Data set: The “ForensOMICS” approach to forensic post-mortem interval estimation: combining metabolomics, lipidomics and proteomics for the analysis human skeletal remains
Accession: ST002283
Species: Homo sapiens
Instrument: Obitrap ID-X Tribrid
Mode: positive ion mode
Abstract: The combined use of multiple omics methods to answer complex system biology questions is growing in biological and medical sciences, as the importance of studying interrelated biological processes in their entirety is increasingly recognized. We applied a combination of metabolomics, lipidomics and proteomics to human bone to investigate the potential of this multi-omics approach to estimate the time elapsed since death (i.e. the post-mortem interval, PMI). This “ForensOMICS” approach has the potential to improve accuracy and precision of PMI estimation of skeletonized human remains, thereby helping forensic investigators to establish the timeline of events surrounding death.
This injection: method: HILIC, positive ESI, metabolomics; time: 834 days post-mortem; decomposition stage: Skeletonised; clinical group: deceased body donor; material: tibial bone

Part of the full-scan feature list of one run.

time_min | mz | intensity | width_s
5.01 | 567.6938 | 9.2e4 | 3
5.01 | 332.3301 | 8.4e4 | 13
5.01 | 319.1365 | 8.1e4 | 6
5.01 | 644.4070 | 8.1e4 | 7
5.01 | 206.0917 | 7.5e4 | 5
5.01 | 540.4454 | 7.4e4 | 20
5.01 | 141.1017 | 7.4e4 | 7
5.01 | 436.3986 | 7.0e4 | 5
5.01 | 910.1197 | 6.4e4 | 6
5.01 | 888.1084 | 6.2e4 | 11
5.01 | 760.4608 | 6.2e4 | 11
5.01 | 550.9184 | 6.1e4 | 5
5.01 | 597.0444 | 6.1e4 | 7
5.01 | 184.1438 | 6.0e4 | 4
5.01 | 627.1000 | 5.8e4 | 6
5.01 | 492.3758 | 5.6e4 | 2
5.01 | 595.5864 | 5.4e4 | 3
5.01 | 798.4982 | 5.3e4 | 10
5.01 | 144.1126 | 5.2e4 | 5
5.01 | 183.1122 | 5.1e4 | 12
5.01 | 600.4668 | 5.0e4 | 8
5.01 | 602.9419 | 4.9e4 | 21
5.03 | 342.2122 | 6.7e4 | 8
5.03 | 307.1368 | 5.8e4 | 7
5.04 | 471.7943 | 1.8e5 | 3
5.04 | 453.7839 | 8.8e4 | 8
5.04 | 446.1659 | 8.1e4 | 5
5.04 | 492.8151 | 7.7e4 | 7
5.04 | 330.2123 | 5.8e4 | 6
5.04 | 512.8210 | 5.2e4 | 4
5.06 | 819.5080 | 9.2e4 | 9
5.06 | 179.1172 | 7.2e4 | 6
5.06 | 837.0878 | 4.9e4 | 9
5.06 | 859.1007 | 4.9e4 | 5
5.07 | 475.2173 | 1.4e5 | 4
5.07 | 449.2111 | 1.0e5 | 7
5.07 | 267.1440 | 9.1e4 | 14
5.07 | 789.6101 | 6.5e4 | 14
5.08 | 514.2257 | 3.0e5 | 4
5.09 | 579.9261 | 3.5e5 | 81
5.09 | 792.5604 | 2.7e5 | 8
5.09 | 478.1897 | 1.8e5 | 4
5.09 | 592.4177 | 1.7e5 | 15
5.09 | 427.2290 | 1.6e5 | 7
5.09 | 456.2078 | 1.6e5 | 5
5.09 | 552.6845 | 1.4e5 | 3
5.09 | 596.3760 | 1.4e5 | 4
5.09 | 173.4626 | 1.2e5 | 3
5.09 | 563.7356 | 1.2e5 | 6
5.09 | 616.9577 | 1.2e5 | 8
5.09 | 568.7328 | 1.2e5 | 4
5.09 | 636.4441 | 1.1e5 | 7
5.09 | 593.0864 | 1.1e5 | 5
5.09 | 820.0098 | 1.0e5 | 3
5.09 | 468.3881 | 1.0e5 | 11
5.09 | 508.4556 | 9.6e4 | 39
5.09 | 815.0742 | 8.7e4 | 4
5.09 | 283.1391 | 8.5e4 | 14
5.09 | 422.2004 | 8.5e4 | 6
5.09 | 793.0616 | 8.3e4 | 9
5.09 | 400.2181 | 8.3e4 | 9
5.09 | 626.3949 | 8.2e4 | 3
5.09 | 842.0225 | 7.9e4 | 20
5.09 | 611.7201 | 6.8e4 | 3
5.09 | 864.0358 | 6.7e4 | 16
5.09 | 584.4719 | 6.5e4 | 4
5.09 | 363.1632 | 6.3e4 | 6
5.09 | 924.6393 | 6.1e4 | 9
5.09 | 292.1257 | 6.0e4 | 10
5.09 | 641.5375 | 5.6e4 | 10
5.09 | 538.2971 | 5.5e4 | 3
5.09 | 862.6709 | 5.5e4 | 4
5.09 | 129.1017 | 5.4e4 | 13
5.09 | 945.6486 | 5.0e4 | 4
5.09 | 399.2342 | 4.9e4 | 5
5.10 | 508.3241 | 1.8e5 | 3
5.10 | 383.1919 | 5.6e4 | 12
5.12 | 159.0271 | 1.1e5 | 6
5.14 | 185.1390 | 6.0e4 | 6
5.15 | 341.1811 | 9.1e4 | 10
5.16 | 325.1494 | 6.4e4 | 11
5.20 | 222.1229 | 7.9e4 | 6
5.21 | 271.1391 | 3.1e5 | 6
5.21 | 173.4616 | 1.1e5 | 3
5.21 | 112.0501 | 1.1e5 | 5
5.21 | 508.9928 | 8.6e4 | 5
5.21 | 554.3914 | 8.2e4 | 5
5.21 | 625.7267 | 7.8e4 | 4
5.21 | 640.7363 | 7.8e4 | 4
5.21 | 624.9551 | 7.5e4 | 3
5.21 | 254.1126 | 6.3e4 | 7
5.21 | 115.0861 | 6.2e4 | 9
5.21 | 968.1632 | 5.0e4 | 3
5.22 | 174.1231 | 1.8e5 | 6
5.22 | 172.1074 | 5.2e4 | 7
5.22 | 734.5216 | 2.1e5 | 8
5.22 | 775.9836 | 1.3e5 | 7
5.22 | 253.1286 | 1.3e5 | 6
5.22 | 607.7618 | 1.2e5 | 3
5.22 | 822.5707 | 8.4e4 | 4
5.22 | 453.7839 | 8.1e4 | 3
5.22 | 888.1077 | 7.6e4 | 3
5.22 | 745.5840 | 6.2e4 | 3
5.22 | 837.0865 | 5.8e4 | 4
5.22 | 316.1969 | 5.6e4 | 4
5.22 | 384.1988 | 5.4e4 | 5
5.22 | 600.3804 | 5.0e4 | 4
5.22 | 578.7454 | 4.9e4 | 11
5.23 | 136.0476 | 8.3e4 | 5
5.26 | 217.1288 | 1.6e5 | 6
5.26 | 151.0861 | 9.6e4 | 6
5.26 | 344.1921 | 6.1e4 | 7
5.26 | 366.1744 | 5.0e4 | 7
5.27 | 173.0915 | 3.1e5 | 6
5.28 | 226.0791 | 7.9e4 | 9
5.28 | 136.0501 | 5.6e4 | 7
5.30 | 197.0914 | 7.0e4 | 7
5.30 | 236.0998 | 6.2e4 | 6
5.32 | 214.1179 | 1.1e5 | 8
5.32 | 397.1709 | 8.5e4 | 9
5.33 | 149.0704 | 6.5e4 | 8
5.33 | 419.1528 | 5.1e4 | 6
5.36 | 110.0596 | 8.6e4 | 8
5.38 | 121.0643 | 2.9e5 | 5
5.38 | 337.1471 | 1.2e5 | 7
5.38 | 323.1316 | 6.0e4 | 7
5.38 | 252.0946 | 4.9e4 | 7
5.39 | 646.4669 | 2.6e5 | 3
5.39 | 668.4802 | 2.2e5 | 6
5.39 | 173.4599 | 2.1e5 | 5
5.39 | 201.1339 | 2.1e5 | 5
5.39 | 665.9189 | 1.9e5 | 7
5.39 | 778.5446 | 1.8e5 | 2
5.39 | 822.0695 | 1.7e5 | 6
5.39 | 876.6584 | 1.7e5 | 6
5.39 | 526.4297 | 1.6e5 | 8
5.39 | 286.1863 | 1.6e5 | 7
5.39 | 643.9058 | 1.6e5 | 14
5.39 | 901.6224 | 1.5e5 | 2
5.39 | 580.4278 | 1.5e5 | 18
5.39 | 721.5044 | 1.4e5 | 5
5.39 | 578.4116 | 1.4e5 | 2
5.39 | 298.1387 | 1.4e5 | 7
5.39 | 865.5934 | 1.3e5 | 2
5.39 | 128.0813 | 1.1e5 | 5
5.39 | 567.6945 | 1.1e5 | 2
5.39 | 371.2268 | 1.1e5 | 3
5.39 | 583.4084 | 1.1e5 | 3
5.39 | 651.1194 | 1.0e5 | 6
5.39 | 690.9942 | 9.2e4 | 2
5.39 | 577.8664 | 9.1e4 | 9
5.39 | 315.1652 | 8.8e4 | 6
5.39 | 378.1765 | 8.8e4 | 5
5.39 | 538.3434 | 7.9e4 | 8
5.39 | 602.9424 | 6.8e4 | 21
5.39 | 422.3832 | 6.7e4 | 3
5.39 | 400.1582 | 6.6e4 | 3
5.39 | 524.7070 | 6.6e4 | 13
5.39 | 578.7454 | 6.4e4 | 4
5.39 | 558.9160 | 6.3e4 | 8
5.39 | 844.5840 | 6.2e4 | 5
5.39 | 309.1160 | 6.2e4 | 4
5.39 | 483.4072 | 6.0e4 | 9
5.39 | 848.5126 | 6.0e4 | 10
5.39 | 776.4835 | 5.8e4 | 3
5.39 | 642.1091 | 5.4e4 | 6
5.39 | 909.6180 | 5.4e4 | 3
5.39 | 382.2079 | 5.2e4 | 6
5.39 | 672.4092 | 5.1e4 | 5
5.39 | 580.9291 | 5.0e4 | 4
5.39 | 181.0965 | 4.9e4 | 5
5.39 | 226.1178 | 4.9e4 | 7
5.41 | 198.0866 | 6.7e4 | 5
5.41 | 185.1390 | 5.3e4 | 7
5.44 | 104.4066 | 5.0e4 | 6
5.44 | 103.8082 | 5.0e4 | 5
5.45 | 156.1125 | 9.2e4 | 8
5.46 | 268.1030 | 3.5e5 | 6
5.46 | 286.2227 | 8.8e4 | 9
5.47 | 104.0945 | 6.3e4 | 6
5.48 | 104.1118 | 6.4e4 | 9
5.48 | 299.1339 | 6.6e4 | 7
5.49 | 104.1098 | 2.4e5 | 8
5.49 | 364.1583 | 2.1e5 | 7
5.49 | 104.1107 | 1.8e5 | 6
5.49 | 448.2156 | 7.2e4 | 6
5.49 | 105.1035 | 6.6e4 | 8
5.49 | 338.1425 | 6.0e4 | 7
5.49 | 343.1603 | 5.8e4 | 6
5.49 | 104.1194 | 5.6e4 | 9
5.49 | 327.2124 | 5.3e4 | 17
5.49 | 327.3805 | 5.3e4 | 19
5.50 | 342.1763 | 1.8e5 | 7
5.50 | 426.2340 | 1.4e5 | 6
5.50 | 841.5209 | 8.5e4 | 14
5.50 | 325.1495 | 6.4e4 | 8
5.50 | 646.9686 | 6.1e4 | 12
5.53 | 146.0806 | 1.5e5 | 6
5.53 | 539.7167 | 5.5e4 | 36
5.53 | 779.0461 | 5.2e4 | 11
